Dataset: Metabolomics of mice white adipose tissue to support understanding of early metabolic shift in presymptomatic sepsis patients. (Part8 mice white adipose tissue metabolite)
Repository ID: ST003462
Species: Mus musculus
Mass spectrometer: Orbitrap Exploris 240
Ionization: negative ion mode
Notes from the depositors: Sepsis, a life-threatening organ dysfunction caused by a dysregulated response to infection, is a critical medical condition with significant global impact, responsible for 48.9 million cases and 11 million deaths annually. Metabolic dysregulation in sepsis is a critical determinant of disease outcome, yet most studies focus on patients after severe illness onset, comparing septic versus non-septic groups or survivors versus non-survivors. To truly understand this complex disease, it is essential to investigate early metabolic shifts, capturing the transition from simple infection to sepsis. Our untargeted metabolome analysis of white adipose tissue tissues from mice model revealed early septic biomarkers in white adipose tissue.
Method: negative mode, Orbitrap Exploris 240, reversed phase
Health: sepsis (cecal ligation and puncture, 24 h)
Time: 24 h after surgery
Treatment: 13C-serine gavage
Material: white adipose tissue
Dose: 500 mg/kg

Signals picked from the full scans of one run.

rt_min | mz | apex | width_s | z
10.51 | 159.887 | 3.6e4 | 7 | -
10.51 | 214.926 | 2.8e4 | 9 | -
10.52 | 102.934 | 8.2e4 | 5 | -
10.53 | 104.929 | 4.2e4 | 108 | -
10.53 | 233.890 | 3.9e4 | 16 | -
10.53 | 261.881 | 2.9e4 | 5 | -
10.54 | 219.951 | 1.0e5 | 11 | -
10.54 | 228.897 | 4.2e4 | 15 | -
10.54 | 398.887 | 3.8e4 | 5 | -
10.54 | 418.846 | 3.8e4 | 7 | -
10.55 | 517.779 | 3.5e4 | 30 | -
10.55 | 117.000 | 3.1e4 | 3 | -
10.56 | 264.889 | 4.5e4 | 153 | -
10.57 | 199.887 | 4.7e4 | 77 | -
10.57 | 308.864 | 3.9e4 | 13 | -
10.57 | 238.858 | 3.7e4 | 9 | -
10.57 | 271.874 | 2.9e4 | 6 | -
10.57 | 203.074 | 2.8e4 | 9 | -
10.59 | 133.907 | 1.7e5 | 97 | -
10.59 | 193.997 | 3.5e4 | 3 | -
10.59 | 641.776 | 2.9e4 | 9 | -
10.59 | 324.846 | 2.8e4 | 6 | -
10.59 | 136.892 | 2.8e4 | 3 | -
10.60 | 102.934 | 7.6e4 | 5 | -
10.60 | 312.837 | 5.5e4 | 4 | -
10.60 | 165.844 | 5.0e4 | 97 | -
10.60 | 259.872 | 4.4e4 | 7 | -
10.60 | 174.952 | 3.6e4 | 9 | -
10.60 | 142.929 | 3.6e4 | 10 | -
10.60 | 594.838 | 3.2e4 | 13 | -
10.60 | 202.929 | 3.0e4 | 18 | -
10.60 | 437.814 | 3.0e4 | 14 | -
10.60 | 342.824 | 2.9e4 | 5 | -
10.60 | 262.858 | 2.8e4 | 5 | -
10.61 | 251.914 | 3.0e4 | 6 | -
10.61 | 343.893 | 2.8e4 | 16 | -
10.62 | 500.784 | 3.1e4 | 3 | -
10.62 | 276.896 | 3.1e4 | 11 | -
10.62 | 365.885 | 2.9e4 | 7 | -
10.63 | 320.833 | 3.6e4 | 9 | -
10.64 | 541.824 | 3.8e4 | 20 | -
10.64 | 428.100 | 3.7e4 | 5 | -
10.64 | 417.849 | 3.6e4 | 17 | -
10.64 | 257.906 | 3.4e4 | 11 | -
10.64 | 539.826 | 3.2e4 | 6 | -
10.64 | 355.849 | 3.2e4 | 20 | -
10.64 | 100.953 | 3.0e4 | 7 | -
10.65 | 426.104 | 6.4e4 | 6 | -
10.65 | 657.717 | 3.1e4 | 6 | -
10.65 | 157.863 | 3.0e4 | 30 | -
10.65 | 455.786 | 2.9e4 | 7 | -
10.66 | 672.780 | 4.1e4 | 34 | -
10.67 | 582.881 | 3.4e4 | 10 | -
10.67 | 450.842 | 3.4e4 | 8 | -
10.67 | 538.801 | 2.8e4 | 12 | -
10.68 | 305.910 | 3.2e4 | 4 | -
10.70 | 164.895 | 4.1e4 | 54 | -
10.70 | 159.887 | 3.9e4 | 24 | -
10.70 | 463.890 | 3.1e4 | 10 | -
10.71 | 123.911 | 3.1e4 | 5 | -
10.72 | 513.311 | 1.3e5 | 4 | -
10.72 | 102.934 | 7.7e4 | 11 | -
10.72 | 624.707 | 4.1e4 | 31 | -
10.72 | 518.832 | 4.0e4 | 11 | -
10.72 | 778.712 | 3.2e4 | 20 | -
10.73 | 474.781 | 4.7e4 | 106 | -
10.73 | 214.880 | 2.9e4 | 3 | -
10.74 | 198.932 | 5.4e4 | 122 | -
10.74 | 344.864 | 3.2e4 | 10 | -
10.74 | 602.766 | 2.9e4 | 11 | -
10.75 | 365.884 | 3.1e4 | 13 | -
10.75 | 678.796 | 3.1e4 | 13 | -
10.75 | 251.938 | 3.0e4 | 4 | -
10.76 | 163.897 | 1.0e5 | 19 | -
10.76 | 219.951 | 1.0e5 | 10 | -
10.76 | 201.867 | 5.0e4 | 5 | -
10.76 | 312.836 | 4.9e4 | 11 | -
10.76 | 212.921 | 4.7e4 | 13 | -
10.76 | 241.914 | 4.2e4 | 11 | -
10.76 | 297.925 | 4.1e4 | 51 | -
10.76 | 793.691 | 3.9e4 | 70 | -
10.76 | 262.859 | 3.6e4 | 5 | -
10.76 | 114.949 | 3.4e4 | 16 | -
10.76 | 454.135 | 2.8e4 | 13 | -
10.77 | 223.901 | 1.2e5 | 7 | -
10.77 | 412.192 | 8.5e4 | 8 | -
10.77 | 83.931 | 5.0e4 | 13 | -
10.77 | 288.936 | 4.0e4 | 96 | -
10.77 | 372.901 | 3.7e4 | 14 | -
10.77 | 259.872 | 3.4e4 | 10 | -
10.77 | 397.138 | 3.2e4 | 7 | -
10.78 | 679.706 | 3.8e4 | 7 | -
10.78 | 348.839 | 3.7e4 | 17 | -
10.79 | 189.940 | 3.5e4 | 20 | -
10.79 | 432.182 | 3.4e4 | 4 | -
10.79 | 261.889 | 2.8e4 | 13 | -
10.81 | 321.211 | 8.2e4 | 5 | -
10.81 | 384.874 | 5.0e4 | 93 | -
10.81 | 468.816 | 4.1e4 | 18 | -
10.81 | 278.890 | 3.7e4 | 27 | -
10.81 | 324.908 | 3.6e4 | 23 | -
10.81 | 208.977 | 3.2e4 | 7 | -
10.81 | 193.997 | 2.9e4 | 7 | -
10.82 | 223.901 | 1.1e5 | 3 | -
10.82 | 488.779 | 3.8e4 | 5 | -
10.83 | 410.812 | 5.0e4 | 47 | -
10.83 | 162.934 | 3.8e4 | 51 | -
10.83 | 238.858 | 3.7e4 | 13 | -
10.83 | 186.853 | 3.0e4 | 7 | -
10.84 | 557.337 | 7.1e4 | 6 | -
10.84 | 690.750 | 3.7e4 | 37 | -
10.84 | 337.876 | 2.9e4 | 3 | -
10.85 | 212.921 | 5.2e4 | 14 | -
10.85 | 426.829 | 4.6e4 | 103 | -
10.85 | 417.848 | 4.0e4 | 7 | -
10.85 | 557.871 | 3.8e4 | 13 | -
10.85 | 527.808 | 3.2e4 | 6 | -
10.85 | 321.889 | 3.2e4 | 3 | -
10.85 | 535.807 | 3.2e4 | 18 | -
10.85 | 404.955 | 3.1e4 | 8 | -
10.85 | 266.896 | 3.1e4 | 13 | -
10.85 | 488.807 | 2.9e4 | 7 | -
10.86 | 556.720 | 4.9e4 | 13 | -
10.86 | 228.897 | 3.9e4 | 33 | -
10.86 | 641.776 | 3.3e4 | 6 | -
10.87 | 102.934 | 7.6e4 | 5 | -
10.87 | 594.838 | 3.3e4 | 5 | -
10.87 | 330.827 | 3.1e4 | 7 | -
10.87 | 403.850 | 2.9e4 | 4 | -
10.88 | 172.894 | 4.4e4 | 97 | -
10.88 | 617.767 | 3.3e4 | 15 | -
10.88 | 335.881 | 3.3e4 | 7 | -
10.89 | 221.843 | 3.8e4 | 6 | -
10.89 | 598.779 | 3.2e4 | 12 | -
10.89 | 248.922 | 3.0e4 | 3 | -
10.89 | 166.994 | 2.9e4 | 4 | -
10.90 | 539.826 | 3.0e4 | 11 | -
10.92 | 673.742 | 4.6e4 | 45 | -
10.92 | 250.884 | 4.0e4 | 38 | -
10.92 | 146.884 | 3.2e4 | 18 | -
10.92 | 214.880 | 3.1e4 | 7 | -
10.92 | 75.009 | 2.9e4 | 7 | -
10.93 | 219.951 | 1.1e5 | 18 | -
10.93 | 127.942 | 6.3e4 | 25 | -
10.93 | 241.914 | 5.9e4 | 7 | -
10.93 | 538.826 | 3.2e4 | 17 | -
10.93 | 131.944 | 3.2e4 | 10 | -
10.93 | 488.778 | 3.2e4 | 3 | -
10.93 | 201.867 | 3.0e4 | 9 | -
10.93 | 119.033 | 2.9e4 | 11 | -
10.94 | 223.901 | 1.2e5 | 18 | -
10.94 | 212.911 | 8.4e4 | 9 | -
10.94 | 147.947 | 5.2e4 | 84 | -
10.94 | 380.922 | 4.7e4 | 21 | -
10.94 | 171.947 | 3.8e4 | 40 | -
10.94 | 544.818 | 3.4e4 | 9 | -
10.95 | 601.363 | 5.3e4 | 5 | -
10.95 | 182.902 | 3.1e4 | 7 | -
10.95 | 481.793 | 3.1e4 | 21 | -
10.96 | 343.893 | 4.1e4 | 22 | -
10.96 | 86.947 | 3.4e4 | 5 | -
10.96 | 181.907 | 3.3e4 | 41 | -
10.96 | 451.808 | 3.0e4 | 6 | -
10.97 | 102.934 | 7.1e4 | 7 | -
10.97 | 209.919 | 4.3e4 | 13 | -
10.97 | 178.961 | 3.5e4 | 5 | -
10.97 | 130.984 | 3.2e4 | 14 | -
10.97 | 582.881 | 3.2e4 | 11 | -
10.97 | 187.873 | 3.1e4 | 5 | -
10.98 | 308.864 | 4.3e4 | 43 | -
10.98 | 557.870 | 3.2e4 | 8 | -
10.99 | 452.923 | 4.3e4 | 12 | -
10.99 | 141.936 | 4.3e4 | 24 | -
10.99 | 388.890 | 3.4e4 | 16 | -
10.99 | 319.890 | 3.2e4 | 7 | -
10.99 | 455.786 | 3.1e4 | 18 | -
10.99 | 369.878 | 2.8e4 | 9 | -
11.00 | 294.880 | 4.4e4 | 24 | -
11.00 | 507.876 | 3.7e4 | 11 | -
11.00 | 350.858 | 2.8e4 | 7 | -
11.01 | 324.908 | 3.2e4 | 9 | -
11.03 | 541.824 | 3.5e4 | 17 | -
11.03 | 100.953 | 2.8e4 | 5 | -
11.04 | 262.858 | 3.9e4 | 16 | -
11.04 | 414.851 | 3.8e4 | 7 | -
11.04 | 271.228 | 3.8e4 | 4 | -
11.04 | 778.711 | 3.6e4 | 14 | -
11.04 | 645.389 | 3.3e4 | 3 | -
11.04 | 202.929 | 3.2e4 | 7 | -
11.04 | 344.864 | 3.0e4 | 13 | -
11.05 | 748.723 | 3.8e4 | 7 | -
11.05 | 186.934 | 3.5e4 | 21 | -
11.05 | 477.778 | 3.0e4 | 12 | -
11.06 | 102.933 | 6.6e4 | 6 | -
11.06 | 117.000 | 4.1e4 | 14 | -
11.06 | 158.893 | 3.9e4 | 7 | -
11.06 | 306.908 | 3.5e4 | 6 | -
11.06 | 860.677 | 3.3e4 | 20 | -
11.06 | 178.904 | 3.1e4 | 7 | -
11.06 | 816.710 | 3.1e4 | 7 | -
